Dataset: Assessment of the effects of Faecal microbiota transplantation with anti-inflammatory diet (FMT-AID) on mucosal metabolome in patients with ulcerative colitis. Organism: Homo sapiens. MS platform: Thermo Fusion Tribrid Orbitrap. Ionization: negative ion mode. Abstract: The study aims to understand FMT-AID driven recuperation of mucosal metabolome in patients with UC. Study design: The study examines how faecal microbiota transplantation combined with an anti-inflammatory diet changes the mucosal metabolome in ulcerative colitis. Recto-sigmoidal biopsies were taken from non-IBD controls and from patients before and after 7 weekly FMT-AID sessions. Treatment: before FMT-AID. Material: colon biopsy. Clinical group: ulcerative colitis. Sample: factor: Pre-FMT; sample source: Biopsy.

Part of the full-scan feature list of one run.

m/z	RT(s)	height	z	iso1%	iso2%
552.9546	58	2.6e5	-	-	-
568.1299	58	2.5e5	-	-	-
364.9454	58	1.7e5	-	-	-
243.0096	58	1.5e5	-	-	-
134.8649	58	1.2e5	-	-	-
167.9973	58	1.2e5	-	-	-
201.0212	58	9.8e4	-	-	-
254.9917	58	9.7e4	-	-	-
163.0248	58	9.6e4	-	-	-
284.8434	58	8.3e4	-	-	-
149.0092	58	6.9e4	-	-	-
398.8873	58	6.9e4	-	-	-
294.9283	58	6.0e4	-	-	-
672.9144	58	5.9e4	-	-	-
433.0402	58	5.4e4	-	-	-
481.0610	58	5.4e4	-	-	-
391.0338	58	5.1e4	-	-	-
154.9751	58	5.1e4	-	-	-
83.0137	58	4.6e4	-	-	-
237.0256	58	3.6e4	-	-	-
440.0485	58	3.1e4	-	-	-
210.0288	58	3.0e4	-	-	-
333.8959	58	2.9e4	-	-	-
262.7647	58	2.9e4	-	-	-
132.8681	60	2.7e5	-	-	-
385.0634	60	2.6e5	-	-	-
367.0527	60	2.3e5	-	-	-
424.9668	60	1.1e5	-	-	-
409.0443	60	1.1e5	-	-	-
211.0014	60	1.0e5	-	-	-
370.9796	60	9.6e4	-	-	-
356.9870	60	8.5e4	-	-	-
173.4678	60	8.3e4	-	-	-
593.0905	60	8.0e4	-	-	-
343.0208	60	7.9e4	-	-	-
134.8661	60	7.6e4	-	-	-
438.9824	60	7.3e4	-	-	-
189.0043	60	7.2e4	-	-	-
178.9403	60	6.9e4	-	-	-
133.0101	60	6.7e4	-	-	-
366.0275	60	6.5e4	-	-	-
136.8631	60	6.0e4	-	-	-
222.8425	60	5.9e4	-	-	-
194.9515	60	5.9e4	-	-	-
194.9416	60	5.2e4	-	-	-
606.8744	60	4.8e4	-	-	-
527.0395	60	4.6e4	-	-	-
446.8966	60	4.1e4	-	-	-
268.0499	60	3.9e4	-	-	-
224.8397	60	3.8e4	-	-	-
174.0172	60	3.7e4	-	-	-
650.9321	60	3.6e4	-	-	-
382.0320	60	3.6e4	-	-	-
406.0677	60	3.4e4	-	-	-
488.8788	60	2.7e4	-	-	-
325.0420	62	2.6e5	-	-	-
309.0471	62	2.3e5	-	-	-
199.0011	62	1.9e5	-	-	-
243.0627	62	1.5e5	-	-	-
715.0082	62	1.2e5	-	-	-
158.9254	62	9.6e4	-	-	-
259.0334	62	9.2e4	-	-	-
159.0106	62	9.1e4	-	-	-
431.0371	62	8.0e4	-	-	-
326.0657	62	7.1e4	-	-	-
290.0889	62	6.6e4	-	-	-
351.0281	62	5.9e4	-	-	-
133.0180	62	5.6e4	-	-	-
332.1107	62	5.2e4	-	-	-
262.0392	62	5.2e4	-	-	-
417.0218	62	4.8e4	-	-	-
587.0202	62	4.1e4	-	-	-
236.0239	62	4.0e4	-	-	-
444.8205	62	4.0e4	-	-	-
357.0169	62	3.7e4	-	-	-
436.9669	62	3.6e4	-	-	-
176.9314	62	3.6e4	-	-	-
194.9536	62	3.1e4	-	-	-
186.8659	62	3.0e4	-	-	-
390.9013	64	2.2e5	-	-	-
261.8055	64	1.3e5	-	-	-
196.9508	64	1.3e5	-	-	-
217.0832	64	1.2e5	-	-	-
276.9291	64	1.2e5	-	-	-
471.0435	64	1.1e5	-	-	-
288.0539	64	1.1e5	-	-	-
513.0810	64	9.7e4	-	-	-
133.0112	64	8.9e4	-	-	-
337.0784	64	8.5e4	-	-	-
388.0661	64	7.7e4	-	-	-
505.0742	64	7.4e4	-	-	-
343.0525	64	6.9e4	-	-	-
308.0113	64	6.8e4	-	-	-
526.9988	64	6.7e4	-	-	-
423.0553	64	6.2e4	-	-	-
273.8242	64	6.1e4	-	-	-
510.8603	64	5.6e4	-	-	-
647.0415	64	5.4e4	-	-	-
268.9837	64	5.3e4	-	-	-
321.0235	64	4.9e4	-	-	-
